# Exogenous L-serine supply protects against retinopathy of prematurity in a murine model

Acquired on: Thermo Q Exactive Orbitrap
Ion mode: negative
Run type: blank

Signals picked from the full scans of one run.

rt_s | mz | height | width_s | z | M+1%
549 | 282.0834 | 2.6e5 | 14 | 1 | 12
555 | 135.0285 | 1.8e5 | 14 | 1 | 4
556 | 191.0547 | 1.2e5 | 11 | 1 | 8
567 | 310.9010 | 6.2e4 | 140 | - | -
568 | 124.0060 | 4.8e4 | 137 | - | -
568 | 166.0530 | 4.6e4 | 98 | - | -
588 | 165.0179 | 4.9e6 | 8 | 1 | 8
588 | 121.0281 | 2.0e6 | 8 | 1 | 7
595 | 180.0652 | 1.2e5 | 12 | 1 | 9
597 | 145.0506 | 7.3e4 | 11 | - | -
610 | 145.0506 | 4.7e4 | 14 | - | -
611 | 203.8331 | 4.9e4 | 147 | - | -
614 | 195.0497 | 1.7e5 | 111 | - | -
615 | 154.9460 | 1.1e6 | 197 | - | -
615 | 292.8905 | 9.3e4 | 140 | - | -
625 | 145.0506 | 6.3e4 | 22 | - | -
628 | 241.0107 | 5.2e4 | 7 | - | -
632 | 174.0395 | 2.6e5 | 7 | 1 | 5
635 | 114.9349 | 2.5e5 | 62 | - | -
635 | 196.8655 | 9.0e4 | 192 | - | -
639 | 232.9236 | 3.2e5 | 265 | - | -
640 | 172.9566 | 2.1e6 | 197 | - | -
640 | 196.9930 | 2.9e5 | 155 | - | -
640 | 194.8673 | 1.0e5 | 195 | - | -
642 | 173.9562 | 1.8e5 | 155 | - | -
645 | 155.9455 | 9.0e4 | 155 | - | -
647 | 147.0285 | 1.4e5 | 25 | - | -
647 | 194.9386 | 1.1e5 | 145 | - | -
647 | 174.0395 | 5.5e4 | 8 | - | -
656 | 191.0185 | 6.1e4 | 22 | 1 | 8
656 | 134.9718 | 4.8e4 | 144 | - | -
658 | 117.0180 | 5.7e4 | 10 | - | -
664 | 174.9534 | 1.2e5 | 154 | - | -
665 | 156.9429 | 4.9e4 | 141 | - | -
673 | 168.0265 | 1.1e5 | 10 | 1 | 5
675 | 146.0445 | 1.8e6 | 9 | 1 | 4
675 | 128.0340 | 2.2e5 | 9 | 1 | 3
675 | 102.0548 | 1.8e5 | 9 | 1 | 3
676 | 171.0051 | 1.3e5 | 9 | - | -
676 | 229.0107 | 8.6e4 | 10 | - | -
